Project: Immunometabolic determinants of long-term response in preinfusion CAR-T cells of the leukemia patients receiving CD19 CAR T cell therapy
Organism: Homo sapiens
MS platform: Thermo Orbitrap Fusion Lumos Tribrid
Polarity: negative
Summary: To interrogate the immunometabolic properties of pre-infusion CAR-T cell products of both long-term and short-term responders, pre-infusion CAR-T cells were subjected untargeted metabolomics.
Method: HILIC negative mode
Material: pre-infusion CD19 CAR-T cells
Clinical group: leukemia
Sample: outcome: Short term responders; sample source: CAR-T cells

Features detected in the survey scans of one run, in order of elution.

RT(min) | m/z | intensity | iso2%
10.59 | 96.9728 | 3.1e4 | -
10.60 | 268.9420 | 2.9e5 | -
10.60 | 245.9436 | 6.0e4 | -
10.62 | 202.0476 | 3.3e4 | -
10.62 | 201.6812 | 2.8e4 | -
10.63 | 91.0302 | 1.4e5 | -
10.63 | 202.0301 | 5.8e4 | -
10.64 | 124.0404 | 2.1e5 | -
10.65 | 128.0354 | 1.9e5 | -
10.65 | 124.1219 | 1.9e5 | -
10.66 | 115.0401 | 1.9e5 | -
10.66 | 247.9562 | 4.0e4 | -
10.68 | 128.0353 | 1.9e5 | -
10.69 | 124.0404 | 2.2e5 | -
10.70 | 115.0400 | 1.9e5 | -
10.71 | 88.0040 | 2.5e5 | -
10.71 | 122.0248 | 1.3e5 | -
10.71 | 98.0247 | 1.1e5 | -
10.72 | 201.6860 | 3.9e4 | -
10.73 | 111.0200 | 3.2e5 | -
10.73 | 91.0302 | 1.4e5 | -
10.75 | 88.0040 | 2.2e5 | -
10.76 | 240.9695 | 5.0e4 | -
10.77 | 96.9761 | 4.0e4 | -
10.79 | 115.0401 | 1.9e5 | -
10.79 | 234.9757 | 3.3e5 | -
10.79 | 124.1219 | 1.8e5 | -
10.79 | 237.8712 | 3.0e4 | -
10.80 | 124.0404 | 2.4e5 | -
10.80 | 202.0457 | 4.2e4 | -
10.82 | 88.0040 | 2.5e5 | -
10.82 | 91.0301 | 1.2e5 | -
10.85 | 124.0404 | 2.6e5 | -
10.85 | 88.0040 | 2.4e5 | -
10.86 | 124.1219 | 1.9e5 | -
10.87 | 202.4725 | 3.5e4 | -
10.88 | 202.0537 | 3.4e4 | -
10.88 | 238.8699 | 3.2e4 | -
10.89 | 202.0301 | 5.5e4 | -
10.89 | 112.9992 | 2.9e5 | -
10.90 | 234.8721 | 2.8e4 | -
10.92 | 115.0401 | 2.1e5 | -
10.92 | 240.8707 | 4.5e4 | -
10.94 | 91.0302 | 1.5e5 | -
10.94 | 202.0580 | 8.3e4 | -
10.94 | 202.0505 | 3.0e4 | -
10.97 | 96.9762 | 4.7e4 | -
10.98 | 124.0404 | 2.8e5 | -
10.98 | 202.0277 | 4.8e4 | -
10.99 | 94.0298 | 1.2e5 | -
11.00 | 115.0401 | 2.1e5 | -
11.00 | 273.9786 | 4.8e4 | -
11.00 | 374.9163 | 3.8e4 | -
11.04 | 202.1088 | 3.0e4 | -
11.07 | 124.1219 | 1.9e5 | -
11.08 | 115.0401 | 2.2e5 | -
11.08 | 124.0404 | 2.8e5 | -
11.08 | 128.0354 | 2.0e5 | -
11.08 | 100.0040 | 1.5e5 | -
11.09 | 202.4754 | 4.5e4 | -
11.09 | 202.0483 | 3.6e4 | -
11.10 | 112.9992 | 3.0e5 | -
11.12 | 125.0357 | 4.8e4 | -
11.13 | 115.0401 | 2.4e5 | -
11.13 | 87.0088 | 2.3e5 | -
11.13 | 91.0302 | 1.5e5 | -
11.14 | 202.0541 | 3.8e4 | -
11.14 | 88.0404 | 3.6e4 | -
11.14 | 202.0280 | 3.1e4 | -
11.15 | 96.9761 | 4.5e4 | -
11.17 | 128.0353 | 1.9e5 | -
11.17 | 202.0611 | 1.4e5 | -
11.17 | 135.0506 | 1.1e5 | -
11.17 | 202.0499 | 3.5e4 | -
11.18 | 124.0404 | 2.9e5 | -
11.18 | 124.1219 | 1.8e5 | -
11.19 | 112.9993 | 3.2e5 | -
11.22 | 202.0899 | 1.8e5 | -
11.23 | 128.0353 | 1.9e5 | -
11.25 | 124.1219 | 1.8e5 | -
11.25 | 202.0289 | 4.4e4 | -
11.27 | 124.0404 | 2.9e5 | -
11.27 | 91.0302 | 1.5e5 | -
11.27 | 201.6854 | 4.7e4 | -
11.30 | 116.0353 | 1.4e5 | -
11.30 | 220.9958 | 3.1e4 | -
11.31 | 115.0401 | 2.5e5 | -
11.31 | 159.0776 | 3.0e4 | -
11.32 | 88.0040 | 2.7e5 | -
11.32 | 100.0040 | 1.4e5 | -
11.33 | 202.0900 | 1.8e5 | -
11.34 | 201.6823 | 2.9e4 | -
11.35 | 122.0248 | 1.9e5 | -
11.35 | 110.0360 | 2.9e4 | -
11.36 | 87.0088 | 2.4e5 | -
11.36 | 192.9587 | 2.9e4 | -
11.37 | 202.0458 | 3.6e4 | -
11.37 | 202.1086 | 3.4e4 | -
11.38 | 124.1219 | 1.7e5 | -
11.38 | 91.0302 | 1.6e5 | -
11.38 | 100.0040 | 1.5e5 | -
11.40 | 132.8679 | 6.9e4 | -
11.40 | 134.8653 | 3.6e4 | -
11.40 | 218.9597 | 3.6e4 | -
11.41 | 88.0040 | 2.8e5 | -
11.41 | 276.9405 | 8.8e4 | -
11.42 | 115.0401 | 2.5e5 | -
11.42 | 202.0296 | 4.0e4 | -
11.43 | 87.0200 | 4.2e4 | -
11.44 | 86.0248 | 3.1e4 | -
11.45 | 88.0040 | 2.7e5 | -
11.45 | 87.0088 | 2.5e5 | -
11.45 | 128.0354 | 2.0e5 | -
11.45 | 121.0444 | 1.6e5 | -
11.45 | 123.0564 | 4.9e4 | -
11.45 | 124.0404 | 3.2e5 | -
11.45 | 103.0401 | 9.2e4 | -
11.45 | 165.0669 | 3.4e4 | -
11.45 | 169.0618 | 2.9e4 | -
11.46 | 115.0401 | 2.8e5 | -
11.46 | 109.0408 | 1.2e5 | -
11.46 | 292.9133 | 1.0e5 | -
11.46 | 233.9784 | 1.0e5 | -
11.46 | 230.9799 | 9.8e4 | -
11.46 | 299.0061 | 9.8e4 | -
11.46 | 110.0248 | 9.6e4 | -
11.46 | 368.8993 | 4.5e4 | -
11.47 | 124.1219 | 1.8e5 | -
11.47 | 91.0302 | 1.6e5 | -
11.47 | 113.0244 | 8.0e4 | -
11.48 | 100.0040 | 1.6e5 | -
11.48 | 218.0063 | 9.2e4 | -
11.48 | 202.9868 | 3.8e4 | -
11.48 | 101.0357 | 3.1e4 | -
11.48 | 199.0363 | 3.0e4 | -
11.49 | 95.0251 | 2.2e5 | -
11.49 | 116.0353 | 1.4e5 | -
11.49 | 94.0298 | 1.4e5 | -
11.49 | 102.0197 | 1.1e5 | -
11.49 | 123.0219 | 5.7e4 | -
11.49 | 215.9598 | 4.7e4 | -
11.49 | 202.4731 | 4.0e4 | -
11.50 | 390.9646 | 7.5e4 | -
11.50 | 374.9921 | 4.0e4 | -
11.50 | 236.9483 | 3.1e4 | -
11.51 | 128.0354 | 2.0e5 | -
11.51 | 151.0513 | 5.4e4 | -
11.51 | 139.0513 | 3.1e4 | -
11.52 | 125.0437 | 2.8e4 | -
11.54 | 119.0251 | 5.3e4 | -
11.54 | 202.0523 | 4.3e4 | -
11.54 | 116.0353 | 1.5e5 | -
11.54 | 98.0247 | 1.3e5 | -
11.54 | 235.9735 | 2.8e4 | -
11.56 | 207.0507 | 3.0e4 | -
11.58 | 96.9762 | 4.5e4 | -
11.58 | 174.8286 | 4.1e4 | -
11.59 | 162.8391 | 2.2e5 | -
11.59 | 170.8332 | 1.6e5 | -
11.59 | 127.0150 | 1.1e5 | -
11.59 | 168.8363 | 9.8e4 | -
11.59 | 172.8305 | 8.1e4 | -
11.59 | 164.8361 | 7.2e4 | -
11.59 | 303.9523 | 3.9e4 | -
11.60 | 88.0040 | 3.0e5 | -
11.60 | 101.0244 | 2.3e5 | -
11.60 | 122.0248 | 1.9e5 | -
11.60 | 114.0197 | 1.7e5 | -
11.60 | 91.0302 | 1.6e5 | -
11.60 | 314.9785 | 7.6e4 | -
11.60 | 311.1687 | 5.9e4 | -
11.61 | 90.0278 | 4.1e4 | -
11.61 | 120.0568 | 3.2e4 | -
11.62 | 105.0194 | 4.2e4 | -
11.62 | 208.9303 | 4.1e4 | -
11.63 | 157.0619 | 2.8e4 | -
11.63 | 91.0302 | 1.6e5 | -
11.63 | 118.0299 | 8.2e4 | -
11.64 | 202.0897 | 1.8e5 | -
11.65 | 128.0354 | 2.0e5 | -
11.65 | 223.0199 | 3.4e4 | -
11.66 | 124.1220 | 1.7e5 | -
11.66 | 202.0456 | 3.6e4 | -
11.67 | 184.8867 | 3.9e4 | -
11.68 | 87.0087 | 2.7e5 | -
11.68 | 129.0558 | 2.3e5 | -
11.68 | 92.0254 | 1.0e5 | -
11.68 | 179.0381 | 5.7e4 | -
11.69 | 115.0401 | 2.7e5 | -
11.69 | 160.8421 | 2.2e5 | -
11.69 | 202.0994 | 7.9e4 | -
11.69 | 202.0368 | 3.2e4 | -
11.70 | 88.0040 | 2.7e5 | -
11.71 | 121.0295 | 3.2e5 | -
11.71 | 201.6841 | 4.5e4 | -
11.72 | 186.8656 | 3.2e4 | -
11.74 | 179.0381 | 5.6e4 | -
11.74 | 202.0490 | 4.2e4 | -
11.75 | 127.0013 | 8.0e4 | -
11.75 | 202.1056 | 3.1e4 | -
11.75 | 244.8976 | 2.9e4 | -
11.76 | 202.0548 | 6.1e4 | -
11.77 | 112.9993 | 3.2e5 | -
11.77 | 332.9605 | 3.4e4 | -
11.78 | 91.0302 | 1.8e5 | -
11.81 | 202.0612 | 1.3e5 | -
11.81 | 202.0993 | 7.5e4 | -
11.81 | 114.0276 | 3.6e4 | -
11.82 | 336.8874 | 5.3e4 | -
11.83 | 177.9032 | 5.6e4 | -
11.83 | 273.8910 | 4.4e4 | -
11.83 | 265.9288 | 3.2e4 | -
11.84 | 295.0046 | 4.5e4 | -
11.84 | 282.9576 | 3.2e4 | -
11.84 | 314.9055 | 2.9e4 | -
11.85 | 111.0088 | 2.4e5 | -
11.86 | 91.0302 | 1.7e5 | -
11.87 | 115.0401 | 2.2e5 | -
11.89 | 213.8796 | 9.9e4 | -
11.90 | 85.0044 | 2.8e5 | -
11.90 | 91.0302 | 1.6e5 | -
11.90 | 156.9252 | 3.1e4 | -
11.91 | 334.8729 | 6.6e4 | -
11.93 | 338.8986 | 3.3e4 | -
11.93 | 274.8873 | 3.2e4 | -
11.94 | 88.0040 | 2.4e5 | -
11.95 | 192.0233 | 1.7e5 | -
11.95 | 147.0119 | 1.4e5 | -
11.97 | 202.0899 | 1.8e5 | -
11.97 | 154.9283 | 9.7e4 | -
11.98 | 112.9992 | 2.8e5 | -
11.98 | 202.4755 | 4.6e4 | -
12.00 | 85.0044 | 3.0e5 | -
12.01 | 119.0170 | 2.7e5 | -
12.01 | 336.9099 | 3.3e4 | -
12.02 | 202.0612 | 1.4e5 | -
12.05 | 202.1088 | 3.3e4 | -
12.06 | 213.0014 | 5.6e4 | -
12.06 | 202.0532 | 5.0e4 | -
12.06 | 202.0453 | 4.4e4 | -
12.07 | 119.0170 | 3.0e5 | -
12.07 | 128.0353 | 1.6e5 | -
12.07 | 91.0302 | 1.4e5 | -
12.08 | 358.9093 | 3.3e4 | -
12.08 | 256.8955 | 3.0e4 | -
12.09 | 215.8767 | 4.1e4 | -
12.11 | 181.9473 | 6.0e4 | -
12.12 | 201.6828 | 5.4e4 | -
12.12 | 198.9838 | 4.9e4 | -
12.13 | 202.0403 | 3.4e4 | -
12.14 | 119.0170 | 3.3e5 | -
12.14 | 202.0580 | 1.1e5 | -
12.15 | 91.0302 | 1.5e5 | -
12.16 | 202.0963 | 9.1e4 | -
12.17 | 189.8581 | 4.6e4 | -
12.18 | 210.9313 | 8.3e4 | -
12.24 | 202.0601 | 1.3e5 | -
12.25 | 187.8612 | 6.6e4 | -
12.25 | 208.9343 | 1.8e5 | -
12.28 | 202.0897 | 2.5e5 | -
12.28 | 112.9881 | 3.7e4 | -
12.28 | 214.8795 | 3.0e4 | -
12.29 | 112.9891 | 4.0e4 | -
12.31 | 227.2014 | 3.1e4 | -
12.37 | 286.9118 | 3.7e4 | -
12.39 | 315.9275 | 3.0e4 | -
12.42 | 332.8840 | 3.1e4 | -
12.42 | 91.0302 | 1.4e5 | -
12.42 | 202.0610 | 1.3e5 | -
12.42 | 315.8334 | 2.8e4 | -
12.43 | 398.9308 | 3.7e4 | -
12.44 | 112.9892 | 4.7e4 | -
12.50 | 314.8733 | 4.1e4 | -
12.51 | 202.1024 | 4.9e4 | -
12.55 | 112.9893 | 5.5e4 | -
12.56 | 201.6825 | 4.6e4 | -
12.56 | 106.0410 | 4.2e4 | -
12.57 | 370.8686 | 5.0e4 | -
12.57 | 118.9182 | 3.5e4 | -
12.57 | 350.8500 | 3.4e4 | -
12.58 | 202.4723 | 4.1e4 | -
12.59 | 235.9535 | 4.0e4 | -
12.59 | 202.0610 | 1.4e5 | -
12.61 | 202.1088 | 3.2e4 | -
12.63 | 202.0897 | 2.3e5 | -
12.65 | 202.0389 | 4.1e4 | -
12.68 | 202.4752 | 5.0e4 | -
12.68 | 257.8190 | 3.9e4 | -
12.70 | 202.0997 | 9.1e4 | -
12.70 | 201.6862 | 5.8e4 | -
12.73 | 202.0487 | 5.3e4 | -
12.78 | 112.9892 | 5.9e4 | -
12.78 | 116.9325 | 3.2e4 | -
12.83 | 92.9280 | 1.0e5 | -
12.83 | 113.0244 | 5.6e4 | -
12.83 | 178.2928 | 3.1e4 | -
12.83 | 202.1080 | 2.8e4 | -
12.86 | 202.0611 | 1.7e5 | -
12.89 | 119.9470 | 1.9e5 | -
12.89 | 201.9069 | 5.6e4 | -
12.90 | 202.1119 | 3.0e4 | -
12.93 | 202.0539 | 1.0e5 | -
12.93 | 125.9000 | 3.1e4 | -
12.94 | 197.9636 | 2.9e4 | -
12.95 | 201.6834 | 5.6e4 | -
12.95 | 317.9022 | 3.0e4 | -
12.96 | 121.9440 | 6.7e4 | -
12.98 | 202.0900 | 2.8e5 | -
12.98 | 202.0609 | 1.5e5 | -
12.98 | 112.9892 | 6.2e4 | -
12.98 | 178.2925 | 3.6e4 | -
12.98 | 116.9326 | 3.2e4 | -
13.01 | 112.9877 | 5.2e4 | -
13.01 | 255.8220 | 3.7e4 | -
13.03 | 202.0612 | 1.6e5 | -
13.03 | 202.4731 | 5.6e4 | -
13.05 | 202.0490 | 5.9e4 | -
13.07 | 106.0411 | 3.8e4 | -
13.10 | 216.8537 | 3.9e4 | -
13.10 | 125.8999 | 3.4e4 | -
13.10 | 202.1121 | 2.9e4 | -
13.12 | 112.9891 | 7.0e4 | -
13.12 | 202.0442 | 3.4e4 | -
13.13 | 178.2917 | 3.0e4 | -
13.14 | 201.6853 | 6.4e4 | -
13.18 | 112.9893 | 8.1e4 | -
13.18 | 167.8365 | 3.1e4 | -
13.21 | 202.0963 | 1.1e5 | -
13.22 | 202.0898 | 3.0e5 | -
13.22 | 202.0580 | 1.0e5 | -
13.22 | 112.9992 | 2.6e5 | -
13.23 | 121.0295 | 2.8e5 | -
13.24 | 192.9115 | 3.1e4 | -
13.27 | 202.0611 | 1.8e5 | -
13.28 | 169.8339 | 3.6e4 | -
13.30 | 202.0369 | 3.9e4 | -
13.31 | 202.4722 | 5.1e4 | -
13.32 | 202.1056 | 4.4e4 | -
13.37 | 202.1087 | 4.1e4 | -
13.39 | 202.4752 | 6.5e4 | -
13.40 | 202.0464 | 6.2e4 | -
13.40 | 125.9000 | 4.2e4 | -
13.40 | 134.8652 | 4.1e4 | -
13.41 | 116.9327 | 3.5e4 | -
13.44 | 202.0899 | 3.3e5 | -
13.45 | 112.9892 | 9.2e4 | -
13.45 | 116.9338 | 3.5e4 | -
13.47 | 178.2929 | 3.4e4 | -
13.49 | 202.0568 | 1.4e5 | -
13.50 | 202.0514 | 4.0e4 | -
13.53 | 202.0579 | 1.4e5 | -
13.54 | 112.9895 | 8.4e4 | -
13.56 | 75.0087 | 3.1e5 | -
13.56 | 195.9061 | 1.0e5 | -
13.58 | 112.9880 | 8.6e4 | -
13.60 | 201.6836 | 7.2e4 | -
13.63 | 202.4761 | 4.3e4 | -
13.63 | 112.9890 | 8.9e4 | -
13.64 | 116.9338 | 2.9e4 | -
13.69 | 116.9336 | 3.4e4 | -
13.70 | 202.0611 | 1.9e5 | -
13.71 | 202.0486 | 4.6e4 | -
13.73 | 202.0896 | 3.2e5 | -
13.73 | 202.0581 | 1.4e5 | -
13.73 | 112.9900 | 7.6e4 | -
13.73 | 116.9332 | 3.7e4 | -
13.77 | 202.4759 | 6.5e4 | -
13.77 | 293.9970 | 2.9e4 | -
13.79 | 112.9893 | 1.0e5 | -
13.81 | 202.0535 | 9.5e4 | -
13.83 | 202.8093 | 3.6e4 | -
13.84 | 202.0893 | 2.6e5 | -
13.84 | 116.9339 | 3.4e4 | -
13.84 | 329.1521 | 3.1e4 | -
13.85 | 202.0455 | 3.7e4 | -
13.85 | 149.9447 | 2.9e4 | -
13.87 | 330.9190 | 8.7e4 | -
13.89 | 123.9020 | 1.1e5 | -
13.90 | 112.9810 | 3.9e4 | -
13.93 | 202.0891 | 3.2e5 | -
13.93 | 202.1025 | 5.9e4 | -
13.93 | 155.0092 | 2.9e4 | -
13.96 | 299.0184 | 3.4e4 | -
13.99 | 112.9881 | 8.7e4 | -
14.02 | 112.9896 | 1.0e5 | -
14.02 | 85.0066 | 2.9e4 | -
14.04 | 341.9659 | 6.7e4 | -
14.04 | 201.6866 | 5.4e4 | -
14.05 | 202.0612 | 2.3e5 | -
14.07 | 129.0193 | 2.7e5 | -
14.08 | 192.9116 | 3.1e4 | -
14.09 | 178.2930 | 3.7e4 | -
14.11 | 202.0568 | 1.4e5 | -
14.11 | 201.6838 | 1.0e5 | -
14.12 | 85.0066 | 2.8e4 | -
14.13 | 112.9892 | 1.0e5 | -
14.13 | 155.0092 | 3.3e4 | -
14.14 | 202.4760 | 6.6e4 | -
14.18 | 202.0492 | 5.5e4 | -
14.19 | 202.0644 | 3.0e5 | -
